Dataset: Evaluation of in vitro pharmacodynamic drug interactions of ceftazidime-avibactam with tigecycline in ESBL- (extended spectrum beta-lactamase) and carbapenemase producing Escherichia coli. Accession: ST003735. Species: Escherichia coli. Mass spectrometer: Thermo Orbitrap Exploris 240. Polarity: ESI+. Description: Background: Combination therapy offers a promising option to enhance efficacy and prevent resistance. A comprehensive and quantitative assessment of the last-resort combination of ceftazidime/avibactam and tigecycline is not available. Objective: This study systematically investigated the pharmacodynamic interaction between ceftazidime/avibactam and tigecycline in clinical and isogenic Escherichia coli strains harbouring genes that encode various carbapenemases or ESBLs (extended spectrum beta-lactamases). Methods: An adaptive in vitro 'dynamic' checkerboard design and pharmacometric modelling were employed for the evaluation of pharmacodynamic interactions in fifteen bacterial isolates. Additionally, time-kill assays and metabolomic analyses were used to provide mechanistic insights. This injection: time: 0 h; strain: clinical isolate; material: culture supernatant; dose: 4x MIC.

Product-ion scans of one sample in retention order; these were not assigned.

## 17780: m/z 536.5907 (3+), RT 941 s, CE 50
m/e, RA
190.052, 4
228.417, 100
305.916, 4
381.728, 4
577.281, 5
1469.398, 4

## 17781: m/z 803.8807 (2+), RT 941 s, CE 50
m/e, RA
228.418, 100
803.885, 27

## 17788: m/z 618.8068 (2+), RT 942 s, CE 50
m/e, RA
147.873, 14
155.082, 22
168.647, 15
197.103, 33
228.402, 26
228.431, 42
377.211, 15
618.807, 100
1023.483, 16

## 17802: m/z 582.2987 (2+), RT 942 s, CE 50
m/e, RA
127.087, 22
138.066, 10
140.082, 8
143.082, 32
155.082, 17
158.093, 11
171.076, 37
175.119, 18
197.104, 44
214.130, 13
228.414, 18
268.129, 12
384.199, 10
390.705, 23
475.739, 10
582.299, 100
623.324, 15
651.321, 17
683.342, 23
837.425, 8
950.469, 34
961.483, 10

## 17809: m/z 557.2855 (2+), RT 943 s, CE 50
m/e, RA
129.102, 45
186.272, 17
187.108, 20
228.423, 100
472.704, 21

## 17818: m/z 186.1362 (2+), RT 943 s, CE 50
m/e, RA
56.049, 4
69.070, 6
84.081, 100
85.084, 2
86.096, 15
106.592, 1
129.102, 6
147.113, 2
154.620, 1
186.136, 2
240.171, 1
243.171, 1
260.197, 2

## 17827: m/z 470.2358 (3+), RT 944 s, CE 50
m/e, RA
228.395, 16
228.426, 100
395.303, 7
510.404, 8
611.802, 12
612.305, 9

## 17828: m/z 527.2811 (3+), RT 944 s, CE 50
m/e, RA
211.862, 15
228.402, 100
228.435, 86
322.564, 17
504.470, 18
647.365, 18
654.836, 18

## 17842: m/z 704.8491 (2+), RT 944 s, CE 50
m/e, RA
158.855, 14
228.426, 100
280.058, 17
512.767, 16
520.439, 16
531.679, 15
704.847, 90
725.564, 17
734.826, 16
859.923, 20

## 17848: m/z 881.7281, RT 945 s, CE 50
m/e, RA
95.417, 6
105.615, 6
148.855, 6
157.928, 7
228.417, 100

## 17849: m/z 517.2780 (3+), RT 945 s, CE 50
m/e, RA
215.330, 18
216.892, 16
228.398, 33
228.429, 100
281.190, 15
314.316, 14
396.272, 15
1116.801, 16
1381.208, 15

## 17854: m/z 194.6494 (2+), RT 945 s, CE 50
m/e, RA
56.049, 2
67.054, 2
69.070, 7
84.081, 100
85.084, 1
86.096, 17
101.108, 1
129.102, 7
147.113, 2
154.620, 1
186.137, 2
240.170, 1
243.170, 1
260.197, 1

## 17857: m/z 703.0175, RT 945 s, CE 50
m/e, RA
84.045, 74
84.080, 76
86.060, 100
297.279, 75

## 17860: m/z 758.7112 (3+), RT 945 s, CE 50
m/e, RA
180.283, 10
228.398, 55
228.431, 100
377.257, 11
911.445, 13
988.978, 10
1044.486, 11
2245.829, 12

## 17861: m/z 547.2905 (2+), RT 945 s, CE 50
m/e, RA
115.111, 19
129.102, 22
165.626, 21
175.077, 20
190.279, 27
228.406, 100
228.436, 26
480.497, 24

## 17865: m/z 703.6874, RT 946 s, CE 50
m/e, RA
84.044, 68
86.060, 100
127.087, 66
215.999, 63
387.347, 52

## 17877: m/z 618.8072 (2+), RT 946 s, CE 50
m/e, RA
137.121, 30
143.082, 40
144.891, 34
197.104, 63
228.401, 97
228.431, 95
236.429, 35
244.129, 51
618.812, 100

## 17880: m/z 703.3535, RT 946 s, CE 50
m/e, RA
84.044, 85
86.060, 100
87.940, 63
152.912, 60
273.337, 62
452.516, 60
699.312, 75

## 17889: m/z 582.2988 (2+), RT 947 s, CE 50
m/e, RA
127.087, 11
138.067, 6
143.082, 19
155.081, 9
171.076, 21
175.119, 18
197.104, 35
197.125, 6
214.131, 10
228.410, 26
268.128, 8
356.199, 8
384.195, 8
390.705, 10
475.741, 9
582.300, 100
623.324, 6
651.320, 10
683.345, 15
780.400, 6
950.470, 25
961.473, 6

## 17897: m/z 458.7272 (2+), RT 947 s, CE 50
m/e, RA
99.201, 33
102.055, 56
105.178, 24
106.765, 26
107.910, 27
129.102, 89
141.067, 43
161.516, 30
175.120, 34
228.411, 100
365.697, 35
381.622, 31
403.232, 32
638.873, 31

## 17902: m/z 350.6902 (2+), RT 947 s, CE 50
m/e, RA
74.151, 23
75.974, 19
84.081, 48
152.751, 20
201.892, 21
228.418, 100
259.782, 20
329.156, 35
364.599, 21

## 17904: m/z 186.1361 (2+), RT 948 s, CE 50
m/e, RA
56.049, 4
67.054, 1
69.070, 7
84.081, 100
85.084, 2
86.096, 15
129.102, 5
147.113, 1
154.620, 1
186.136, 3
240.172, 1
243.170, 1

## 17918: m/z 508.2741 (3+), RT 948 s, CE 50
m/e, RA
173.288, 9
228.404, 100
228.437, 58
294.104, 8
320.300, 9
360.748, 9
1262.253, 10

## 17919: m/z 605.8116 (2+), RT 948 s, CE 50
m/e, RA
129.325, 43
171.817, 42
174.681, 50
176.621, 42
202.684, 46
228.385, 100
228.397, 93
228.437, 98
228.452, 92
309.335, 48
613.942, 57
664.176, 52
1124.536, 50
1142.401, 51

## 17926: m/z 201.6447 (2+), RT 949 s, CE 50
m/e, RA
55.054, 7
56.049, 5
60.056, 8
63.792, 4
67.054, 5
70.065, 48
72.081, 34
84.081, 100
84.441, 4
85.064, 5
112.087, 10
129.102, 6
130.086, 5
157.108, 6
228.182, 5
228.417, 14
274.189, 6
349.463, 5

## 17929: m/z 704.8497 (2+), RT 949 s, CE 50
m/e, RA
170.631, 32
228.404, 100
228.434, 72
413.548, 36
435.692, 31
609.672, 32
704.848, 76

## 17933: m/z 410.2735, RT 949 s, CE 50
m/e, RA
70.065, 100
72.909, 69
122.974, 61
151.085, 71
154.977, 65
278.035, 67
297.191, 82

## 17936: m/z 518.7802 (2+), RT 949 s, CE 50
m/e, RA
129.102, 33
164.076, 19
228.349, 15
228.419, 100
252.676, 17
351.468, 20
512.871, 17
552.292, 30
668.154, 17
937.183, 18

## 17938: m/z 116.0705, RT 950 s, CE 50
m/e, RA
70.065, 100
116.071, 21

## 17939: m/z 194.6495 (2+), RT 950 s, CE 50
m/e, RA
50.454, 1
56.050, 3
69.070, 6
70.065, 1
84.044, 2
84.081, 100
85.002, 1
85.084, 2
86.096, 14
106.592, 2
107.071, 1
129.102, 6
213.294, 1
228.408, 2
228.432, 1

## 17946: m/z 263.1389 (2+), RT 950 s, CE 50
m/e, RA
62.666, 3
70.065, 100
75.398, 4
77.814, 3
84.081, 7
86.097, 12
88.525, 3
99.258, 4
110.071, 5
136.791, 3
162.973, 4
203.826, 4
214.325, 3
228.418, 13

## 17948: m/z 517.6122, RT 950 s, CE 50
m/e, RA
58.849, 16
70.065, 100
74.743, 15
84.081, 72
125.424, 14
125.537, 15
129.102, 31
228.418, 36

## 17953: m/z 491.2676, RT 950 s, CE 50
m/e, RA
70.065, 100
84.081, 70
86.096, 36
129.103, 47

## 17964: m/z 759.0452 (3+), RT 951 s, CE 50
m/e, RA
228.417, 100
351.036, 26
457.466, 31
508.373, 31
911.440, 40
988.499, 48
1718.437, 32

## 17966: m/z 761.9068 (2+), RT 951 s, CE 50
m/e, RA
196.392, 18
228.396, 36
228.427, 100
533.790, 24
541.826, 25
761.906, 33

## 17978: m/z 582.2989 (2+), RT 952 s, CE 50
m/e, RA
127.086, 12
171.077, 19
175.118, 12
186.658, 9
197.104, 13
212.031, 10
228.395, 22
228.426, 100
386.889, 10
427.354, 9
544.006, 12
566.925, 11
582.303, 57
683.341, 14
791.088, 10
832.783, 10
950.458, 13

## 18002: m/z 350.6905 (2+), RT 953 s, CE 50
m/e, RA
74.225, 31
74.499, 39
84.081, 88
95.785, 36
128.808, 41
147.044, 35
172.707, 38
228.426, 100
329.156, 71
418.153, 36
457.218, 82
508.026, 32
545.740, 35

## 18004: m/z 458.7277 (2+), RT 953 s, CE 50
m/e, RA
109.026, 27
129.102, 60
217.286, 34
228.402, 94
228.434, 100
265.265, 35
318.409, 30
611.641, 28
649.349, 30
768.647, 35

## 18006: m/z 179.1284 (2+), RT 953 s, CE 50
m/e, RA
54.635, 2
56.050, 4
67.054, 2
72.081, 16
84.081, 100
85.084, 3
129.102, 7
130.086, 12
147.113, 7
155.803, 2
177.270, 2
228.416, 6

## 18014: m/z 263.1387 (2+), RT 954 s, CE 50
m/e, RA
56.049, 8
60.557, 5
67.774, 6
69.070, 8
70.065, 100
83.709, 6
84.044, 43
84.081, 60
86.096, 46
86.641, 5
89.057, 5
102.055, 13
110.071, 33
112.655, 5
130.050, 13
137.152, 6
148.061, 12
151.745, 5
228.413, 18
231.125, 12
249.135, 20
444.535, 5

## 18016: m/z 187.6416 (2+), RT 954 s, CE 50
m/e, RA
53.007, 2
55.054, 3
56.049, 4
60.784, 2
67.054, 2
72.081, 13
81.447, 2
84.081, 100
84.887, 2
85.084, 9
93.373, 2
98.453, 2
129.102, 7
130.086, 12
146.665, 2
147.112, 8
228.402, 5
228.434, 4
278.465, 2
345.166, 1

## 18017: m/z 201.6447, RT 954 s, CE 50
m/e, RA
61.666, 47
64.247, 67
70.065, 80
84.081, 100
111.828, 57
143.585, 49

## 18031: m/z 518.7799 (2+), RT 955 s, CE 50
m/e, RA
110.072, 35
111.576, 34
129.103, 59
211.118, 33
228.403, 100
228.435, 81
552.286, 88
749.910, 32
855.112, 35

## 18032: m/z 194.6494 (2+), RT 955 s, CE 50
m/e, RA
54.114, 10
69.688, 11
84.081, 100
89.060, 13
92.401, 11
97.633, 11
115.493, 10
228.426, 70

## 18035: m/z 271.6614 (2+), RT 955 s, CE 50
m/e, RA
58.706, 7
70.065, 100
75.188, 7
94.642, 6
94.649, 5
95.227, 5
101.183, 5
106.972, 7
152.082, 7
173.821, 7
228.421, 24
289.964, 6
414.980, 7

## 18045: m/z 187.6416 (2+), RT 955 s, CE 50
m/e, RA
69.070, 16
70.969, 10
72.081, 75
73.187, 10
74.820, 10
84.081, 37
85.084, 13
86.096, 100
87.419, 11
95.061, 11
112.492, 11
206.513, 12
228.403, 53
228.435, 38
241.130, 10
246.977, 11
268.341, 10
313.691, 10

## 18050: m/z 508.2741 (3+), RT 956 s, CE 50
m/e, RA
228.401, 100
228.433, 98
334.701, 25
778.010, 27
1409.067, 32

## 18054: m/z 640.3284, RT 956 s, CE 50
m/e, RA
70.065, 100
81.085, 22
84.081, 29
345.314, 24

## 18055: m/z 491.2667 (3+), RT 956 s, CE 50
m/e, RA
228.407, 100
228.439, 29
333.346, 8

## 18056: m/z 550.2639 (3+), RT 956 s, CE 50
m/e, RA
228.417, 100
260.322, 6
428.458, 6
434.933, 7
732.045, 6
1042.861, 6

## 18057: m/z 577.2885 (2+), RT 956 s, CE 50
m/e, RA
168.584, 17
228.414, 100
228.471, 24
275.592, 19
446.657, 19
577.289, 47

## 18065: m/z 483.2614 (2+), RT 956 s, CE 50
m/e, RA
216.520, 7
228.400, 73
228.433, 100
411.420, 7
481.251, 16

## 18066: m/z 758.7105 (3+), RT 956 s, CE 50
m/e, RA
228.412, 100
757.187, 4
1815.953, 5

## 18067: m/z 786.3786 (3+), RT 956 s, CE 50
m/e, RA
165.122, 28
170.005, 27
228.130, 28
228.408, 100
330.185, 26
858.092, 31
1121.773, 28
1714.123, 35

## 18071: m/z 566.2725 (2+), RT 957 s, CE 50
m/e, RA
129.102, 28
228.418, 100
283.809, 14
533.553, 12
614.026, 14
1062.245, 14

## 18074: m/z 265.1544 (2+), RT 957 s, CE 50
m/e, RA
72.081, 32
83.316, 7
120.081, 61
134.391, 9
228.401, 87
228.433, 100
328.263, 9
339.307, 8
512.879, 10
517.262, 9

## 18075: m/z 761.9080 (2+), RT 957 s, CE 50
m/e, RA
202.823, 15
228.354, 17
228.413, 100
228.465, 24
477.743, 15
753.881, 19
918.536, 16
1039.223, 16
1286.282, 15

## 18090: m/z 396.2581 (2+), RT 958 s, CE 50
m/e, RA
89.509, 4
135.507, 5
141.988, 4
151.084, 12
169.095, 7
228.411, 100
268.162, 21
396.258, 36

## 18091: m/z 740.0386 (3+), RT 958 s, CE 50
m/e, RA
198.982, 20
207.138, 19
228.417, 100
1339.860, 27
1380.404, 24
1763.434, 24
1899.234, 26

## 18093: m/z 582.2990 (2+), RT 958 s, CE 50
m/e, RA
228.382, 63
228.437, 100
228.443, 92
1070.944, 34

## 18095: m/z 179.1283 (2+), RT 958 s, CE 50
m/e, RA
55.054, 3
56.049, 4
67.054, 3
72.081, 17
84.081, 100
85.084, 2
129.102, 7
130.086, 13
147.113, 12
228.406, 2
246.183, 2

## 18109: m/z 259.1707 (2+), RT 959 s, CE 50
m/e, RA
56.049, 6
69.070, 3
75.472, 3
84.045, 14
84.081, 100
85.084, 7
86.096, 22
87.100, 3
89.934, 3
102.055, 6
110.431, 2
122.539, 3
129.102, 17
130.051, 4
130.084, 3
140.363, 2
147.113, 3
197.394, 3
228.409, 41
228.440, 6
331.223, 3
478.442, 3

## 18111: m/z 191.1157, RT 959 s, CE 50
m/e, RA
70.065, 100
84.081, 32
110.071, 35
156.077, 21
